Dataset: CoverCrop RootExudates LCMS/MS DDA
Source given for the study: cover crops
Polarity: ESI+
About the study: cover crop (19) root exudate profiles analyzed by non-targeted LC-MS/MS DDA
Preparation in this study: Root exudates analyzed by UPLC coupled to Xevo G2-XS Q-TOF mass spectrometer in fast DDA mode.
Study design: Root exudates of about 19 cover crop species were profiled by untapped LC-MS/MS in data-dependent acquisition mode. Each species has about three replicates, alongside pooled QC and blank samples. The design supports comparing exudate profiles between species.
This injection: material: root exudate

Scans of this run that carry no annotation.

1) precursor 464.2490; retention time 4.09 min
121.0951 <10>  134.1165 <12>  145.0816 <11>  149.0237 <17>  149.0292 <11>  152.0498 <18>  159.1301 <16>  166.1216 <13>
205.0535 <11>  206.1437 <14>  281.2283 <13>  285.2608 <32>  302.0774 <13>  343.0926 <12>  349.0911 <16>  365.1328 <12>
382.2175 <13>  446.2611 <100>  446.2821 <34>  447.2260 <24>  447.2403 <23>  447.2639 <12>

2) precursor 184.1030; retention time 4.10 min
55.0543 <9>  57.0328 <5>  78.0403 <6>  79.0572 <4>  83.0865 <9>  84.0418 <13>  84.0469 <21>  84.0523 <11>
84.9589 <11>  84.9636 <13>  85.0301 <100>  86.0358 <13>  96.0252 <6>  97.0655 <4>  102.0523 <8>  102.9315 <6>
102.9532 <5>  119.0865 <4>  127.0371 <4>  127.0533 <8>  128.0654 <6>  155.0859 <4>

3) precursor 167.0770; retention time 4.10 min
79.0575 <21>  81.0778 <10>  84.9590 <100>  84.9652 <45>  85.9456 <7>  91.0525 <24>  97.0628 <5>  105.0654 <9>
105.0728 <22>  107.0485 <6>  107.0919 <10>  108.9610 <11>  115.0560 <6>  121.1028 <6>  126.0503 <5>  127.0518 <13>
129.0750 <27>  139.0513 <11>  139.0581 <7>  140.0637 <13>  141.0809 <14>  152.0672 <6>

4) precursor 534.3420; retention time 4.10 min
130.0379 <10>  136.0946 <15>  208.0786 <13>  226.0372 <10>  250.0271 <13>  276.1588 <13>  287.0592 <100>  287.1410 <13>
292.0968 <12>  301.0959 <10>  307.1126 <10>  341.1066 <14>  356.1748 <10>  358.0903 <12>  403.9438 <12>  408.2359 <10>
416.1989 <14>  432.7219 <23>  434.1977 <10>  443.0065 <13>  465.1877 <12>  490.1388 <10>

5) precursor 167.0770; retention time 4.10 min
77.0386 <11>  78.0418 <8>  79.0530 <5>  79.0584 <3>  81.0696 <9>  84.9577 <31>  84.9629 <100>  91.0422 <4>
91.0600 <6>  97.0677 <3>  105.0689 <11>  107.0877 <3>  108.0149 <3>  108.9681 <6>  110.0621 <3>  110.0773 <5>
115.0516 <3>  127.0555 <8>  134.0253 <5>  140.0599 <3>  149.1062 <4>  165.0725 <5>

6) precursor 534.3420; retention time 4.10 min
133.0826 <11>  151.1193 <4>  152.0823 <17>  207.0769 <8>  251.0892 <4>  268.1102 <4>  287.0520 <100>  287.0641 <27>
316.0463 <6>  329.0352 <5>  331.1992 <4>  340.1344 <5>  348.0410 <4>  397.1905 <4>  402.2345 <4>  478.1732 <9>
490.2440 <5>  516.1238 <5>  516.2571 <5>  517.2758 <6>  517.3069 <5>  531.1663 <4>

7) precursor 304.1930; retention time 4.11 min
98.0954 <11>  131.0744 <13>  144.0853 <13>  146.0971 <54>  162.1300 <39>  163.1098 <10>  177.1186 <10>  189.1419 <16>
190.1294 <11>  202.1231 <19>  203.1304 <10>  204.1370 <28>  206.0880 <9>  222.1499 <100>  222.1672 <29>  223.1093 <12>
223.1469 <16>  228.1101 <10>  244.1493 <15>  245.0873 <16>  246.1224 <11>  258.1924 <12>

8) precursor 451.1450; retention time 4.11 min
160.0652 <51>  173.1017 <32>  187.0979 <32>  217.1081 <85>  217.1366 <39>  231.1572 <36>  261.1404 <43>  268.1983 <42>
272.1867 <57>  279.2608 <49>  287.0470 <37>  307.2096 <40>  350.1765 <52>  363.2124 <67>  365.0703 <41>  389.1665 <46>
393.1577 <33>  393.2103 <45>  408.0829 <100>  408.1032 <42>  410.9763 <52>  433.1808 <47>

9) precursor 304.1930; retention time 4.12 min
116.1126 <12>  120.0794 <14>  146.0907 <11>  146.0987 <29>  147.1008 <30>  148.0749 <14>  158.1020 <13>  159.0022 <13>
160.1119 <14>  162.1338 <19>  174.0960 <15>  176.1189 <12>  199.1415 <14>  204.1407 <12>  206.0527 <23>  214.1252 <12>
222.1495 <100>  223.1596 <20>  258.1043 <13>  286.1803 <18>  287.1346 <12>  304.1957 <43>

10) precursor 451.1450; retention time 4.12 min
108.0849 <78>  115.0776 <57>  130.0450 <87>  155.1321 <50>  159.1263 <100>  165.0933 <67>  192.1273 <50>  208.1558 <65>
217.1000 <47>  274.9734 <43>  294.9993 <65>  310.2354 <57>  320.2545 <50>  344.1319 <56>  364.0990 <75>  393.0860 <68>
407.1161 <50>  408.0814 <54>  408.0962 <46>  410.1531 <57>  416.2414 <79>  434.2328 <72>

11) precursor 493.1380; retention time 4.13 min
118.0661 <100>  118.0758 <16>  119.0654 <12>  120.0841 <40>  146.0579 <17>  146.0673 <9>  149.0196 <26>  149.0268 <30>
149.0378 <10>  164.0715 <61>  165.0544 <56>  165.0616 <23>  165.0800 <10>  182.0798 <38>  183.0839 <13>  232.0752 <9>
248.0633 <11>  248.0714 <11>  250.0875 <27>  312.0881 <24>  333.1193 <9>  380.2580 <28>

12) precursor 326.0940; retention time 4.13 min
101.0600 <100>  112.1116 <35>  112.1164 <19>  118.0434 <26>  119.0871 <27>  154.0660 <38>  155.0809 <29>  163.1106 <21>
169.0909 <19>  179.1299 <47>  184.0827 <20>  186.1092 <35>  186.1232 <52>  199.1440 <21>  209.1200 <19>  224.0622 <27>
226.0534 <41>  244.0556 <20>  244.0685 <20>  269.1395 <51>  281.1901 <21>  295.1496 <35>
